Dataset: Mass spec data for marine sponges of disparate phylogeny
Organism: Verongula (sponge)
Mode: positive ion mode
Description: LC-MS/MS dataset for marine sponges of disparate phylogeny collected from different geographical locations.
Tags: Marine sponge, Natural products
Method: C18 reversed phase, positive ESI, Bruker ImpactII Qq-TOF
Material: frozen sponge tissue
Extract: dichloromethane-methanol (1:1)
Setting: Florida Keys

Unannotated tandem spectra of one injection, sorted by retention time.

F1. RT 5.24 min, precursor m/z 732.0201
290.9008 (I=62)
292.8990 (I=108)
294.8969 (I=37)
349.9742 (I=515)
350.9784 (I=70)
351.9722 (I=999)
352.9762 (I=109)
353.9702 (I=304)
354.9736 (I=29)

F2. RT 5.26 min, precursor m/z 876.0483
97.0763 (I=28)
98.0599 (I=122)
131.1286 (I=54)
157.1082 (I=75)
200.1132 (I=36)
294.8773 (I=42)
296.8753 (I=19)
436.9530 (I=22)
494.0027 (I=513)
495.0049 (I=99)
496.0004 (I=999)
497.0031 (I=159)
497.9983 (I=298)
499.0006 (I=45)

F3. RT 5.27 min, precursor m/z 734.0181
290.9013 (I=35)
292.8989 (I=105)
293.9022 (I=10)
294.8968 (I=46)
349.9744 (I=283)
350.9770 (I=51)
351.9722 (I=999)
352.9758 (I=112)
353.9706 (I=437)
354.9737 (I=43)

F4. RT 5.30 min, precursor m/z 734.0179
290.9010 (I=44)
292.8992 (I=107)
294.8969 (I=49)
349.9742 (I=291)
350.9775 (I=63)
351.9721 (I=999)
352.9757 (I=130)
353.9701 (I=482)
354.9735 (I=45)

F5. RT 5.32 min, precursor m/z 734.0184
290.9021 (I=31)
292.8991 (I=106)
294.8972 (I=60)
349.9745 (I=296)
350.9780 (I=63)
351.9726 (I=999)
352.9754 (I=132)
353.9709 (I=456)
354.9740 (I=52)

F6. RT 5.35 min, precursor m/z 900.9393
292.8813 (I=23)
294.8791 (I=31)
334.8919 (I=23)
336.8895 (I=48)
338.8884 (I=17)
393.9651 (I=470)
394.9688 (I=76)
395.9631 (I=999)
396.9665 (I=136)
397.9611 (I=383)
398.9647 (I=41)
508.0198 (I=41)
510.0180 (I=44)
900.9439 (I=25)

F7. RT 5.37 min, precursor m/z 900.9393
292.8820 (I=24)
294.8791 (I=30)
334.8929 (I=24)
336.8910 (I=49)
338.8875 (I=20)
393.9654 (I=471)
394.9691 (I=64)
395.9634 (I=999)
396.9669 (I=135)
397.9618 (I=401)
398.9651 (I=45)
508.0211 (I=48)
510.0177 (I=47)
900.9432 (I=25)

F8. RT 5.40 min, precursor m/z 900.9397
294.8786 (I=32)
334.8929 (I=30)
336.8897 (I=50)
338.8878 (I=24)
393.9656 (I=450)
394.9691 (I=71)
395.9637 (I=999)
396.9671 (I=132)
397.9619 (I=381)
398.9655 (I=43)
505.9883 (I=21)
508.0215 (I=46)
510.0188 (I=60)
900.9473 (I=24)

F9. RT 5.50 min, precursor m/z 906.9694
171.1243 (I=55)
393.9658 (I=99)
395.9635 (I=841)
396.9666 (I=187)
397.9613 (I=999)
398.9647 (I=161)
403.0382 (I=38)
508.0210 (I=98)
509.0206 (I=32)
510.0181 (I=310)
511.0207 (I=66)
512.0162 (I=181)
904.9719 (I=101)
906.9730 (I=72)

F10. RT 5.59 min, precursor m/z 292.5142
197.9676 (I=999)
199.9657 (I=720)
205.0363 (I=539)
206.0455 (I=334)
219.0398 (I=464)
230.0447 (I=353)
233.0562 (I=498)
234.0626 (I=410)
243.0769 (I=852)
261.0874 (I=763)
278.8845 (I=439)

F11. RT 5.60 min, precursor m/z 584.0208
206.0451 (I=143)
230.0455 (I=192)
233.0566 (I=92)
235.0715 (I=867)
236.0750 (I=110)
243.0770 (I=493)
244.0799 (I=86)
261.0873 (I=462)
262.0919 (I=87)
278.8838 (I=96)
321.9442 (I=65)
323.9420 (I=143)
582.0242 (I=450)
584.0226 (I=999)

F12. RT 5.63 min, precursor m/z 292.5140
192.0297 (I=242)
197.9677 (I=999)
199.9651 (I=766)
205.0368 (I=380)
219.0408 (I=529)
233.0563 (I=584)
234.0634 (I=284)
243.0761 (I=585)
261.0874 (I=393)
278.8837 (I=371)

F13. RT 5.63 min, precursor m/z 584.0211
206.0453 (I=168)
230.0450 (I=229)
233.0553 (I=91)
235.0714 (I=947)
236.0746 (I=124)
243.0764 (I=588)
261.0878 (I=490)
262.0909 (I=98)
278.8848 (I=111)
321.9437 (I=82)
323.9422 (I=130)
325.9409 (I=69)
582.0249 (I=542)
584.0228 (I=999)

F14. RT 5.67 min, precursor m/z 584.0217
206.0445 (I=150)
220.0571 (I=82)
230.0449 (I=212)
233.0562 (I=104)
235.0715 (I=933)
236.0748 (I=121)
243.0766 (I=574)
244.0790 (I=90)
261.0870 (I=564)
278.8835 (I=109)
323.9417 (I=147)
564.0093 (I=86)
582.0234 (I=545)
584.0222 (I=999)

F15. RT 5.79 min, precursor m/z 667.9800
221.0557 (I=234)
256.0723 (I=93)
268.0720 (I=144)
273.0748 (I=243)
285.0747 (I=103)
286.0822 (I=470)
302.1010 (I=123)
303.1090 (I=339)
329.0883 (I=975)
330.0915 (I=166)
356.0999 (I=158)
372.0944 (I=204)
665.9833 (I=480)
667.9812 (I=999)

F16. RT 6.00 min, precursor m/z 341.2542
70.0654 (I=63)
102.0553 (I=36)
115.0864 (I=64)
116.0702 (I=131)
122.0721 (I=35)
130.0652 (I=59)
158.1276 (I=36)
172.1068 (I=55)
254.1742 (I=55)
341.2542 (I=999)

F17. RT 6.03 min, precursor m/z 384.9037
95.0607 (I=124)
169.9423 (I=109)
269.9582 (I=144)
286.9608 (I=98)
294.8781 (I=999)
295.8814 (I=93)
296.8761 (I=534)
319.8733 (I=262)
321.8719 (I=133)
349.8836 (I=117)
365.8787 (I=101)
382.9054 (I=209)
383.0532 (I=222)
384.9038 (I=119)

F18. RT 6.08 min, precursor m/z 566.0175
94.0654 (I=89)
110.0618 (I=119)
110.0705 (I=139)
122.0710 (I=600)
150.1022 (I=637)
152.0815 (I=999)
193.1080 (I=73)
501.9710 (I=96)
503.9689 (I=179)
531.9973 (I=280)
533.9891 (I=275)
535.9897 (I=198)
564.0237 (I=113)
566.0181 (I=89)

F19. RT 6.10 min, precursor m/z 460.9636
68.0497 (I=30)
82.0526 (I=45)
83.0600 (I=23)
95.0601 (I=999)
96.0632 (I=62)
110.0707 (I=15)
112.0864 (I=243)
138.0654 (I=245)
139.0683 (I=16)
276.8845 (I=53)
278.8822 (I=117)
280.8803 (I=51)
458.9637 (I=392)
460.9618 (I=922)

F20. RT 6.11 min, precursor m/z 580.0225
134.0703 (I=268)
136.0860 (I=226)
151.0967 (I=639)
152.0809 (I=144)
166.0963 (I=554)
209.1017 (I=279)
545.9955 (I=499)
546.9984 (I=110)
547.9935 (I=999)
548.9969 (I=197)
549.9919 (I=463)
550.9949 (I=89)
578.0220 (I=92)
580.0226 (I=109)

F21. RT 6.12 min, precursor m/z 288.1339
130.0643 (I=50)
144.0804 (I=71)
154.0646 (I=60)
155.0594 (I=28)
156.0673 (I=178)
157.0607 (I=33)
171.0908 (I=165)
184.0625 (I=40)
240.0760 (I=33)
241.0832 (I=487)
242.0865 (I=58)
256.1068 (I=999)
257.1104 (I=147)
286.1330 (I=65)

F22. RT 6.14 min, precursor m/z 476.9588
95.0599 (I=545)
98.0707 (I=38)
110.0705 (I=999)
111.0734 (I=60)
112.0862 (I=307)
138.0652 (I=197)
165.0759 (I=45)
292.8786 (I=62)
294.8767 (I=130)
296.8744 (I=58)
458.9457 (I=57)
473.9739 (I=151)
474.9595 (I=157)
476.9574 (I=379)

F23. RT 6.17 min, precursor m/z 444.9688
83.0605 (I=12)
93.0447 (I=12)
98.0711 (I=30)
110.0708 (I=999)
111.0738 (I=60)
127.0974 (I=23)
237.9614 (I=67)
239.9594 (I=61)
316.8795 (I=11)
318.8778 (I=22)
320.8755 (I=10)
442.9695 (I=136)
444.9676 (I=329)

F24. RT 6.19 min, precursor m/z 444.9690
83.0606 (I=11)
98.0714 (I=31)
110.0710 (I=999)
111.0740 (I=54)
127.0976 (I=23)
237.9616 (I=62)
239.9595 (I=59)
318.8779 (I=23)
442.9696 (I=129)
444.9679 (I=322)

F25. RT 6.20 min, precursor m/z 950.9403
110.0709 (I=386)
111.0739 (I=22)
127.0974 (I=14)
473.9754 (I=465)
474.9782 (I=88)
475.9735 (I=999)
476.9763 (I=168)
477.9716 (I=400)
478.9742 (I=57)

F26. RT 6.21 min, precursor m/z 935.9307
110.0711 (I=484)
111.0742 (I=26)
127.0976 (I=18)
153.0765 (I=14)
458.9658 (I=17)
460.9639 (I=30)
462.9619 (I=14)
473.9761 (I=470)
474.9795 (I=85)
475.9742 (I=999)
476.9771 (I=182)
477.9725 (I=427)
478.9758 (I=57)

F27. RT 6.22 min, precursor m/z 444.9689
83.0603 (I=10)
98.0715 (I=30)
110.0711 (I=999)
111.0739 (I=54)
127.0974 (I=24)
237.9618 (I=62)
239.9601 (I=54)
316.8802 (I=10)
318.8780 (I=24)
442.9703 (I=131)
444.9681 (I=309)

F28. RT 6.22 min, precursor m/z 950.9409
110.0710 (I=377)
111.0739 (I=19)
127.0975 (I=16)
473.9759 (I=467)
474.9790 (I=90)
475.9741 (I=999)
476.9769 (I=170)
477.9722 (I=408)
478.9750 (I=58)

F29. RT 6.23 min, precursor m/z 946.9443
110.0711 (I=411)
111.0740 (I=15)
127.0973 (I=16)
473.9759 (I=878)
474.9790 (I=124)
475.9739 (I=999)
476.9770 (I=105)
477.9721 (I=171)
478.9746 (I=11)

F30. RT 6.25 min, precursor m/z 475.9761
83.0602 (I=23)
93.0449 (I=19)
97.0637 (I=12)
98.0701 (I=57)
110.0683 (I=999)
111.0600 (I=40)
111.0731 (I=42)
127.0973 (I=20)
473.9668 (I=125)

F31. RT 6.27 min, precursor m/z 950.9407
110.0711 (I=375)
111.0742 (I=20)
127.0974 (I=14)
153.0767 (I=10)
473.9762 (I=468)
474.9791 (I=92)
475.9742 (I=999)
476.9771 (I=174)
477.9724 (I=403)
478.9751 (I=56)

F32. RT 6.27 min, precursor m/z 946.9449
110.0711 (I=430)
111.0739 (I=17)
127.0976 (I=16)
153.0767 (I=11)
473.9762 (I=885)
474.9793 (I=131)
475.9742 (I=999)
476.9772 (I=98)
477.9726 (I=181)
478.9753 (I=11)

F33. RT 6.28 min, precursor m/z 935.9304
110.0710 (I=508)
111.0734 (I=33)
460.9648 (I=22)
473.9766 (I=418)
474.9794 (I=73)
475.9748 (I=999)
476.9770 (I=162)
477.9727 (I=428)
478.9765 (I=52)

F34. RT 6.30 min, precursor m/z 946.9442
110.0713 (I=416)
111.0740 (I=13)
127.0978 (I=13)
473.9771 (I=875)
474.9801 (I=118)
475.9750 (I=999)
476.9783 (I=94)
477.9734 (I=170)

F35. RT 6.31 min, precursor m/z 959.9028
110.0713 (I=420)
111.0745 (I=25)
127.0978 (I=16)
153.0772 (I=10)
473.9772 (I=454)
474.9802 (I=82)
475.9755 (I=999)
476.9784 (I=170)
477.9734 (I=468)
478.9762 (I=137)
479.9785 (I=24)

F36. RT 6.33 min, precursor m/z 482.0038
83.0605 (I=16)
93.0451 (I=13)
95.0604 (I=26)
98.0709 (I=32)
110.0712 (I=815)
111.0740 (I=400)
112.0806 (I=12)
127.0979 (I=18)
153.0769 (I=12)
296.8780 (I=11)
477.9733 (I=16)
478.9757 (I=999)
479.9790 (I=175)
482.0045 (I=51)

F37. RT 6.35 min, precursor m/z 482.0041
95.0605 (I=26)
98.0708 (I=33)
99.0740 (I=14)
110.0713 (I=842)
111.0742 (I=432)
112.0800 (I=13)
127.0978 (I=17)
278.8835 (I=13)
280.8818 (I=13)
294.8791 (I=13)
477.9735 (I=17)
478.9759 (I=999)
479.9797 (I=176)
482.0044 (I=65)

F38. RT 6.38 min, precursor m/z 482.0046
83.0609 (I=18)
95.0608 (I=28)
98.0708 (I=43)
110.0714 (I=928)
111.0743 (I=480)
112.0781 (I=20)
127.0980 (I=19)
278.8844 (I=19)
280.8818 (I=17)
294.8792 (I=20)
478.9761 (I=999)
479.9798 (I=180)
480.0018 (I=144)
482.0048 (I=84)

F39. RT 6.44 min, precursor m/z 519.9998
110.0718 (I=43)
122.0718 (I=999)
123.0750 (I=67)
126.0669 (I=51)
139.0985 (I=46)
165.0777 (I=52)
184.0724 (I=50)
278.8847 (I=32)
485.9792 (I=122)
486.9826 (I=34)
487.9771 (I=277)
488.9802 (I=45)
489.9756 (I=185)
520.0037 (I=65)

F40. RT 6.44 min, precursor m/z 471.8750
68.0505 (I=19)
69.0457 (I=20)
83.0612 (I=33)
93.0454 (I=33)
97.0641 (I=23)
98.0719 (I=94)
109.0642 (I=15)
110.0722 (I=999)
110.1373 (I=14)
110.1514 (I=23)
111.0746 (I=84)
127.0984 (I=56)
153.0778 (I=43)
276.8871 (I=17)

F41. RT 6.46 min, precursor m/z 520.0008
110.0718 (I=32)
122.0718 (I=999)
123.0748 (I=66)
139.0984 (I=45)
165.0778 (I=54)
184.0722 (I=23)
278.8852 (I=23)
485.9795 (I=144)
486.9824 (I=28)
487.9774 (I=304)
488.9801 (I=53)
489.9753 (I=155)
490.9784 (I=23)
520.0035 (I=44)

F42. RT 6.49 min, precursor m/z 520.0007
80.0502 (I=22)
110.0718 (I=36)
122.0717 (I=999)
123.0747 (I=72)
139.0983 (I=50)
165.0777 (I=59)
278.8849 (I=21)
485.9789 (I=143)
486.9819 (I=29)
487.9770 (I=308)
488.9797 (I=58)
489.9749 (I=147)
490.9781 (I=23)
520.0031 (I=42)

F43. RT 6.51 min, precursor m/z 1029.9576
110.0717 (I=301)
111.0749 (I=16)
473.9792 (I=446)
474.9819 (I=83)
475.9771 (I=999)
476.9796 (I=174)
477.9754 (I=420)
478.9791 (I=61)

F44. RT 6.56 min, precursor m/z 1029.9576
110.0716 (I=326)
111.0741 (I=18)
122.0716 (I=16)
127.0978 (I=17)
473.9781 (I=470)
474.9807 (I=98)
475.9761 (I=999)
476.9785 (I=176)
477.9741 (I=402)
478.9762 (I=59)

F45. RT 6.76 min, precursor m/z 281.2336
98.0721 (I=60)
110.0716 (I=999)
111.0742 (I=48)
281.2344 (I=742)

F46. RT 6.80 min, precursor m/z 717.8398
240.9734 (I=47)
276.8861 (I=123)
278.8839 (I=304)
280.8821 (I=120)
292.8810 (I=207)
294.8790 (I=468)
296.8770 (I=192)
352.9687 (I=69)
376.9496 (I=145)
378.9476 (I=347)
380.9458 (I=131)
405.9589 (I=104)
715.8425 (I=601)
717.8411 (I=999)

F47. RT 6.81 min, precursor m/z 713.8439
240.9733 (I=156)
276.8859 (I=607)
278.8839 (I=606)
292.8808 (I=999)
294.8788 (I=949)
296.8770 (I=140)
350.9706 (I=145)
352.9683 (I=150)
376.9497 (I=755)
378.9476 (I=751)
403.9607 (I=253)
405.9590 (I=234)
697.8325 (I=142)
713.8450 (I=979)

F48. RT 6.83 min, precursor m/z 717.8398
240.9731 (I=57)
276.8859 (I=149)
278.8838 (I=350)
280.8818 (I=138)
292.8807 (I=245)
294.8787 (I=543)
296.8767 (I=231)
352.9682 (I=87)
376.9493 (I=176)
378.9474 (I=414)
380.9453 (I=160)
405.9581 (I=127)
715.8420 (I=732)
717.8407 (I=999)

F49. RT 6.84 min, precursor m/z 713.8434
240.9731 (I=150)
276.8856 (I=610)
278.8836 (I=586)
292.8805 (I=999)
294.8785 (I=948)
296.8766 (I=133)
350.9702 (I=149)
352.9681 (I=142)
376.9493 (I=752)
378.9473 (I=718)
403.9605 (I=236)
405.9584 (I=232)
697.8319 (I=141)
713.8442 (I=974)

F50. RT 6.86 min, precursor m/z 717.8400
240.9731 (I=63)
276.8857 (I=166)
278.8836 (I=400)
280.8817 (I=161)
292.8806 (I=275)
294.8785 (I=609)
296.8766 (I=253)
352.9683 (I=97)
376.9495 (I=194)
378.9474 (I=456)
380.9454 (I=176)
405.9581 (I=140)
715.8422 (I=793)
717.8412 (I=999)

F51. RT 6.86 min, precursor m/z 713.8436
240.9733 (I=149)
276.8857 (I=580)
278.8837 (I=589)
292.8806 (I=979)
294.8786 (I=908)
296.8767 (I=134)
350.9704 (I=141)
352.9684 (I=138)
376.9495 (I=754)
378.9475 (I=719)
403.9606 (I=241)
405.9585 (I=229)
697.8325 (I=150)
713.8445 (I=999)

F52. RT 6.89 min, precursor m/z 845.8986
98.0601 (I=344)
115.0867 (I=123)
276.8857 (I=79)
278.8836 (I=152)
292.8806 (I=159)
294.8785 (I=364)
296.8768 (I=131)
348.9368 (I=99)
481.0269 (I=77)
505.0080 (I=155)
507.0065 (I=304)
509.0042 (I=121)
843.8995 (I=626)
845.8981 (I=999)

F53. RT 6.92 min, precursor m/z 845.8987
98.0601 (I=329)
115.0864 (I=118)
276.8857 (I=70)
278.8838 (I=152)
280.8813 (I=61)
292.8805 (I=145)
294.8781 (I=360)
296.8765 (I=138)
348.9369 (I=91)
505.0085 (I=142)
507.0061 (I=297)
509.0043 (I=131)
843.9007 (I=639)
845.8980 (I=999)

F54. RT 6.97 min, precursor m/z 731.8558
72.0813 (I=361)
276.8864 (I=66)
278.8840 (I=159)
292.8812 (I=133)
294.8793 (I=292)
296.8770 (I=116)
364.9861 (I=82)
366.9843 (I=216)
368.9829 (I=82)
390.9664 (I=100)
392.9639 (I=271)
394.9618 (I=95)
729.8586 (I=621)
731.8568 (I=999)

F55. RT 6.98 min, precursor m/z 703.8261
72.0814 (I=56)
226.9892 (I=39)
276.8866 (I=40)
278.8665 (I=158)
280.8636 (I=448)
282.8611 (I=169)
350.9706 (I=43)
352.9683 (I=73)
366.9845 (I=62)
376.9492 (I=48)
378.9476 (I=125)
380.9464 (I=38)
701.8314 (I=680)
703.8268 (I=999)

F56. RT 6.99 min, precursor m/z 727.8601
72.0811 (I=717)
224.9915 (I=77)
240.9727 (I=77)
276.8861 (I=301)
278.8837 (I=310)
292.8809 (I=582)
294.8789 (I=516)
296.8774 (I=84)
364.9857 (I=404)
366.9839 (I=400)
390.9656 (I=526)
392.9637 (I=477)
417.9775 (I=76)
727.8601 (I=999)

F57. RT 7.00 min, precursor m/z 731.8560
72.0813 (I=342)
278.8837 (I=160)
280.8820 (I=62)
292.8810 (I=125)
294.8789 (I=284)
296.8767 (I=116)
364.9855 (I=79)
366.9839 (I=213)
368.9825 (I=80)
390.9658 (I=100)
392.9634 (I=264)
394.9616 (I=97)
729.8584 (I=666)
731.8565 (I=999)

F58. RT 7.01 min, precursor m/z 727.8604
72.0813 (I=654)
240.9731 (I=88)
276.8865 (I=348)
278.8840 (I=311)
292.8810 (I=632)
294.8792 (I=600)
296.8771 (I=81)
364.9856 (I=421)
366.9849 (I=366)
390.9656 (I=566)
391.9688 (I=78)
392.9637 (I=458)
435.9700 (I=71)
727.8611 (I=999)

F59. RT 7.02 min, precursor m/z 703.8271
72.0816 (I=71)
224.9914 (I=44)
226.9887 (I=42)
278.8663 (I=174)
280.8634 (I=492)
282.8613 (I=197)
352.9684 (I=97)
366.9850 (I=55)
368.9824 (I=49)
376.9503 (I=57)
378.9475 (I=133)
380.9464 (I=57)
701.8322 (I=692)
703.8276 (I=999)

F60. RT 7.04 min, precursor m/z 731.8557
72.0812 (I=206)
276.8861 (I=81)
278.8841 (I=217)
280.8821 (I=84)
292.8811 (I=116)
294.8789 (I=272)
296.8771 (I=106)
364.9843 (I=60)
366.9839 (I=155)
390.9657 (I=90)
392.9637 (I=205)
394.9618 (I=80)
729.8588 (I=618)
731.8566 (I=999)
